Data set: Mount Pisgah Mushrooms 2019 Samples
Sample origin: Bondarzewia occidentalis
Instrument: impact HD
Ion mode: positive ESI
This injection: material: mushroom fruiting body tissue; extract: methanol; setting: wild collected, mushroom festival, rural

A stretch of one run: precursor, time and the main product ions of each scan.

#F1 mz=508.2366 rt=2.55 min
(70.0328 62%)  (84.0494 24%)  (86.0659 35%)  (102.0264 28%)  (110.0436 32%)  (120.0542 38%)  (127.0058 25%)  (129.0765 59%)  (130.0252 26%)  (136.0505 40%)  (141.0770 100%)  (147.0329 17%)  (147.0522 23%)  (156.0501 22%)  (157.0726 16%)  (166.0667 45%)  (169.0748 100%)  (171.0544 18%)  (173.0697 20%)  (185.0762 42%)  (186.0860 35%)  (187.0880 31%)  (199.0903 18%)  (213.1059 46%)  (227.1094 16%)  (229.1368 20%)  (231.0780 23%)  (237.1066 44%)  (245.1209 57%)  (246.1265 18%)  (254.0977 24%)  (268.0641 19%)  (311.1334 25%)  (334.1646 98%)  (335.1653 27%)  (508.2330 17%)

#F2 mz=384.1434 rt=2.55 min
(70.0322 19%)  (84.0499 13%)  (86.0643 15%)  (110.0434 21%)  (116.0446 11%)  (120.0558 12%)  (127.0058 11%)  (127.0598 25%)  (129.0757 19%)  (130.0273 8%)  (136.0508 22%)  (152.0571 8%)  (155.0586 28%)  (156.0576 8%)  (159.0668 10%)  (167.0656 7%)  (183.1276 23%)  (185.0780 17%)  (187.0883 10%)  (192.0685 100%)  (193.0715 17%)  (206.0799 8%)  (213.1068 7%)  (215.1197 18%)  (223.0884 11%)  (225.1096 7%)  (252.0931 41%)  (265.1185 7%)  (272.1420 7%)  (278.9878 7%)  (281.1168 7%)  (292.1861 10%)  (319.1664 7%)  (336.1826 16%)  (337.1861 9%)  (382.2090 9%)

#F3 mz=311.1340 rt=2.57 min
(70.0323 14%)  (84.0143 9%)  (84.0487 36%)  (95.0319 7%)  (103.0248 7%)  (107.0326 8%)  (110.0423 31%)  (112.0859 7%)  (116.0423 15%)  (120.0543 21%)  (125.9981 11%)  (127.0072 28%)  (129.0764 15%)  (130.0625 10%)  (132.0278 7%)  (132.0541 7%)  (136.0493 9%)  (139.0090 8%)  (141.0237 7%)  (144.0565 12%)  (147.0474 7%)  (148.0884 13%)  (156.0541 14%)  (157.0666 8%)  (159.0651 8%)  (166.1130 10%)  (170.0481 9%)  (172.1125 7%)  (173.1110 9%)  (179.0413 7%)  (185.0744 19%)  (186.0852 19%)  (193.0337 7%)  (203.0554 7%)  (296.1432 7%)  (311.1342 100%)

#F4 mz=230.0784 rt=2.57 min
(72.0477 7%)  (82.0219 6%)  (84.0494 21%)  (86.0659 9%)  (91.0227 8%)  (93.0411 7%)  (95.0301 7%)  (99.9920 8%)  (105.0417 6%)  (107.0240 5%)  (109.0495 6%)  (127.0063 100%)  (128.0109 8%)  (130.0378 6%)  (131.0593 8%)  (135.0552 6%)  (136.9642 6%)  (140.0127 5%)  (141.0471 11%)  (142.0464 11%)  (143.0046 7%)  (143.0326 6%)  (144.0607 5%)  (155.0620 7%)  (157.0798 7%)  (158.0762 7%)  (168.0276 6%)  (169.0773 5%)  (172.0598 6%)  (185.0739 8%)  (186.0843 7%)  (187.0981 5%)  (198.0467 6%)  (200.0913 5%)  (205.9973 5%)  (228.1359 7%)

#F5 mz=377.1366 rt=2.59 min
(172.0652 18%)  (173.0676 2%)  (198.0469 6%)  (200.0623 6%)  (216.0587 8%)  (243.0713 100%)  (244.0737 14%)  (359.1252 5%)  (377.1366 31%)

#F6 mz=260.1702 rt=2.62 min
(70.0325 4%)  (71.0544 3%)  (84.0496 4%)  (84.9979 100%)  (86.0002 3%)  (103.0266 2%)  (110.0463 2%)  (120.0549 4%)  (121.0738 2%)  (127.0074 4%)  (129.0516 3%)  (131.0595 2%)  (144.0778 12%)  (185.0757 2%)  (201.0921 13%)  (230.1145 3%)  (258.1771 3%)  (260.1682 14%)

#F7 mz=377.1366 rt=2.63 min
(70.0322 11%)  (72.0481 11%)  (84.0138 9%)  (84.0505 19%)  (86.0654 21%)  (102.0261 8%)  (110.0437 27%)  (116.0426 14%)  (120.0543 76%)  (127.0055 14%)  (127.0606 12%)  (129.0768 18%)  (130.0241 10%)  (130.0384 12%)  (136.0477 14%)  (141.0794 11%)  (156.0547 15%)  (159.0682 9%)  (166.0644 10%)  (169.0756 12%)  (170.0418 8%)  (172.0636 24%)  (175.0629 8%)  (185.0806 16%)  (186.1023 16%)  (187.0614 10%)  (198.0512 9%)  (213.0741 10%)  (216.0594 23%)  (228.1245 9%)  (235.1049 9%)  (243.0702 100%)  (244.0701 17%)  (375.1322 12%)  (375.1847 11%)  (377.1354 34%)

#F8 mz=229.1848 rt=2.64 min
(68.0174 12%)  (72.0478 19%)  (79.0237 13%)  (91.0235 12%)  (95.0192 8%)  (99.0502 12%)  (99.9920 7%)  (105.0416 17%)  (110.0413 17%)  (114.0753 23%)  (115.0283 7%)  (119.0583 10%)  (126.0006 7%)  (127.0068 100%)  (128.0091 8%)  (129.0424 10%)  (131.0594 7%)  (133.0789 7%)  (135.0622 8%)  (141.0460 10%)  (142.0529 10%)  (143.0014 7%)  (143.0600 13%)  (144.0598 10%)  (145.0746 7%)  (154.0418 6%)  (156.0602 9%)  (157.0765 8%)  (158.0733 8%)  (169.1481 21%)  (170.1326 54%)  (178.0388 7%)  (184.0701 7%)  (186.0807 21%)  (204.1158 8%)  (229.1818 14%)

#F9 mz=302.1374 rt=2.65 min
(70.0322 8%)  (84.0496 4%)  (110.0415 4%)  (114.0277 10%)  (115.0270 3%)  (116.0433 6%)  (117.0300 3%)  (125.0442 4%)  (127.0068 6%)  (127.0603 4%)  (130.0400 16%)  (132.0557 43%)  (133.0586 5%)  (135.0664 8%)  (142.0410 11%)  (144.0560 11%)  (144.0771 10%)  (145.0797 3%)  (153.0788 4%)  (159.0688 100%)  (160.0709 9%)  (163.0634 5%)  (169.0436 11%)  (170.0385 20%)  (173.1094 3%)  (186.0856 3%)  (187.1282 6%)  (197.0396 4%)  (203.1239 3%)  (212.1257 3%)  (230.1358 10%)  (242.1371 6%)  (258.1338 4%)  (260.1499 5%)  (285.1086 4%)  (287.1974 5%)

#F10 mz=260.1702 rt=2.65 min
(84.9979 100%)  (86.0006 2%)  (86.0286 3%)  (86.0661 2%)  (91.0243 3%)  (99.0141 2%)  (110.0434 2%)  (119.0612 3%)  (120.0533 3%)  (127.0065 5%)  (128.0352 3%)  (129.0465 4%)  (130.0412 2%)  (131.0596 2%)  (144.0770 11%)  (145.0764 3%)  (169.0421 3%)  (201.0918 19%)  (260.1697 24%)

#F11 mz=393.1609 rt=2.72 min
(84.0137 4%)  (84.0502 11%)  (86.0665 7%)  (120.0534 9%)  (127.0077 5%)  (127.0962 6%)  (129.0779 7%)  (130.0252 12%)  (130.0607 8%)  (136.0370 14%)  (147.0901 5%)  (153.0171 6%)  (156.0526 5%)  (185.0776 7%)  (186.0844 6%)  (199.0937 8%)  (201.1046 5%)  (217.0620 6%)  (217.1050 5%)  (225.1053 11%)  (229.1323 5%)  (230.1378 10%)  (262.1512 100%)  (263.1546 13%)  (270.1713 7%)  (288.1828 15%)  (295.1363 6%)  (305.2094 6%)  (306.1943 7%)  (307.2252 6%)  (313.2154 5%)  (331.2257 5%)  (359.2237 10%)  (376.2853 4%)  (377.2338 33%)  (378.2356 5%)

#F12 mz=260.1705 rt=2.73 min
(70.0320 2%)  (84.0497 2%)  (84.9978 100%)  (86.0013 4%)  (110.0435 2%)  (127.0059 3%)  (129.0547 2%)  (130.0251 3%)  (144.0779 11%)  (201.0929 11%)  (219.0418 3%)  (260.1710 10%)
